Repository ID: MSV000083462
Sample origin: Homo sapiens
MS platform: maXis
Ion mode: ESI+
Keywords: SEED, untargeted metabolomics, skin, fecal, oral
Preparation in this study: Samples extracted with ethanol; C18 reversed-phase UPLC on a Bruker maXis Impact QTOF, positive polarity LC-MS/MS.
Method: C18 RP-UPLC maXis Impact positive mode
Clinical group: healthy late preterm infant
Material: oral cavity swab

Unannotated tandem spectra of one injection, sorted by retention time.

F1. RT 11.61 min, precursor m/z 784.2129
117.092:11 380.248:11 409.272:15 438.290:22 447.297:14 467.312:20 467.814:12 496.331:23 496.835:11 525.354:16 563.377:12 679.464:12 737.506:12 784.213:100

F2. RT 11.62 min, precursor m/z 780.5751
117.092:99 175.134:68 186.127:61 380.249:64 409.269:86 438.290:96 447.295:76 467.313:100 467.811:60 496.334:88 496.837:68 525.358:57 554.375:76 621.420:57

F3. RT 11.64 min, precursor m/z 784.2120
117.093:13 186.126:15 380.248:16 409.270:20 438.291:25 447.297:14 467.312:23 496.332:23 525.352:22 554.374:15 621.417:13 679.460:14 737.499:17 784.213:100

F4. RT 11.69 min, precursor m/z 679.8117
117.092:33 175.134:24 233.175:14 337.107:46 365.137:100 366.143:30 389.253:27 409.266:24 438.291:22 447.294:39 467.312:24 505.335:35 563.380:20 621.418:28

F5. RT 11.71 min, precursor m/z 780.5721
117.092:52 175.134:41 380.249:39 409.268:64 438.291:100 447.294:50 467.312:72 467.812:44 496.332:70 505.336:65 525.354:71 554.374:58 679.463:54 737.502:42

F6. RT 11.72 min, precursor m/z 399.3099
81.070:6 109.100:7 115.965:18 116.972:11 117.961:9 133.974:6 149.988:6 358.003:6 379.315:5 399.309:100

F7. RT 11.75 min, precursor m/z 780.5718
380.250:56 389.253:56 409.268:68 438.292:75 438.793:56 447.296:66 467.312:100 496.332:89 525.356:87 554.377:62 583.399:58 621.420:54 679.460:62 737.504:62

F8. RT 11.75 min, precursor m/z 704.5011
117.092:11 186.127:8 365.137:100 366.142:17 380.243:6 389.254:8 409.263:6 438.289:7 447.293:10 467.312:8 505.339:9 563.380:11 621.422:11 679.459:9

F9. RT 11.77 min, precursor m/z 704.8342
117.093:10 175.132:10 365.137:100 366.141:14 389.253:10 409.268:12 447.294:13 467.309:9 467.811:9 505.336:9 525.350:9 563.373:8 621.420:11 679.462:12

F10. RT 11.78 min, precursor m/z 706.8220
117.091:7 365.138:100 366.139:17 380.248:9 409.271:8 438.289:13 447.294:10 467.309:9 496.335:10 505.334:7 525.357:7 563.378:8 621.420:7 706.822:68

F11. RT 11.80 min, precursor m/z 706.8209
117.092:10 365.137:89 366.141:23 389.250:10 409.270:14 438.291:17 447.293:10 467.312:16 496.331:13 505.335:12 563.378:12 621.420:11 679.463:10 706.822:100

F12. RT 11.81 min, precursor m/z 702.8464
117.092:47 175.135:32 365.137:100 380.250:40 389.254:32 409.270:47 438.290:47 447.293:63 467.312:41 467.813:31 496.332:46 563.376:35 621.421:45 679.466:41

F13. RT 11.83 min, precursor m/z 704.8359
117.093:22 365.136:100 366.140:17 380.247:19 389.251:22 409.269:20 438.289:21 447.293:28 467.311:25 496.332:19 505.337:29 563.379:26 621.419:23 679.461:26

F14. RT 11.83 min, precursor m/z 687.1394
117.091:5 380.244:5 389.253:9 409.269:5 409.770:4 438.290:7 447.295:8 467.309:9 496.329:5 505.335:5 563.372:5 621.419:4 679.464:5 687.140:100

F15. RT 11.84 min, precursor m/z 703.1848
117.092:42 175.133:33 365.137:100 389.251:46 409.269:62 438.289:49 447.293:61 467.311:54 496.332:36 505.335:44 525.354:44 563.377:39 621.422:44 679.461:59

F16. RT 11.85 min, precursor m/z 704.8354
117.093:27 175.134:23 365.138:100 389.252:25 409.268:31 438.288:32 447.294:29 467.311:28 496.332:24 505.334:27 525.355:26 563.376:25 621.420:25 679.460:30

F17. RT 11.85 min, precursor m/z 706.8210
117.092:7 365.138:35 366.140:9 380.249:8 389.251:9 409.267:10 438.288:11 447.295:11 467.312:11 496.333:9 505.336:10 621.421:7 679.460:9 706.822:100

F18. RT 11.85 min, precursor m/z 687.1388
313.200:5 351.225:5 380.246:5 389.255:7 409.268:7 438.290:7 447.290:7 467.314:8 496.333:5 505.338:7 563.371:6 621.415:5 679.458:6 687.140:100

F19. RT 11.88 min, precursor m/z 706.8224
117.092:7 365.137:28 389.252:8 409.270:10 438.289:11 447.294:12 467.310:10 496.332:8 505.336:8 525.353:7 563.377:8 621.419:9 679.458:10 706.823:100

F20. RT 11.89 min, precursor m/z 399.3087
115.966:17 117.960:5 133.973:12 148.981:4 399.309:100

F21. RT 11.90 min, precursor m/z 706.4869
365.137:13 380.247:6 389.252:7 409.268:7 438.288:8 447.293:7 467.309:7 496.333:5 505.335:6 525.353:4 563.377:5 621.419:6 679.459:6 706.487:100

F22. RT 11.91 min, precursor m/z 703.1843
117.092:60 365.137:66 380.248:61 389.253:65 409.268:64 438.290:83 447.293:100 467.310:83 496.331:61 505.336:62 525.353:54 563.379:61 621.420:64 679.460:71

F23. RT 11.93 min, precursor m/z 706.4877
117.092:5 365.137:12 389.253:5 409.268:7 438.289:8 447.294:7 467.310:7 496.332:5 505.335:5 525.354:5 563.377:5 621.421:5 679.461:6 706.487:100

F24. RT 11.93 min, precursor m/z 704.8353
117.092:62 365.136:100 380.247:49 389.252:65 409.268:71 438.290:86 447.292:81 467.309:74 496.333:63 505.336:71 525.352:44 563.377:63 621.417:63 679.461:84

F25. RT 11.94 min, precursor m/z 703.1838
117.092:56 365.137:60 380.248:56 389.251:82 409.269:80 438.289:100 447.293:97 467.310:89 496.332:79 505.337:70 525.353:56 563.377:66 621.420:72 679.460:86

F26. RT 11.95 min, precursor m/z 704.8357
117.091:57 365.137:100 380.249:58 389.254:69 409.267:84 438.290:82 447.295:89 467.311:79 496.331:75 505.336:78 525.353:52 563.378:63 621.420:69 679.461:78

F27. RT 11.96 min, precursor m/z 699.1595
117.092:93 175.133:68 380.248:66 389.251:53 409.270:68 438.288:78 447.293:100 467.310:70 496.332:57 505.334:82 525.356:51 563.375:87 621.418:65 679.460:66

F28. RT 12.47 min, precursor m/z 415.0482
105.034:54 106.036:4 149.060:100 150.064:12 150.986:12 168.995:8 195.014:7 212.986:15 220.990:6 230.996:5 239.000:21 265.019:11 283.029:29 284.025:5
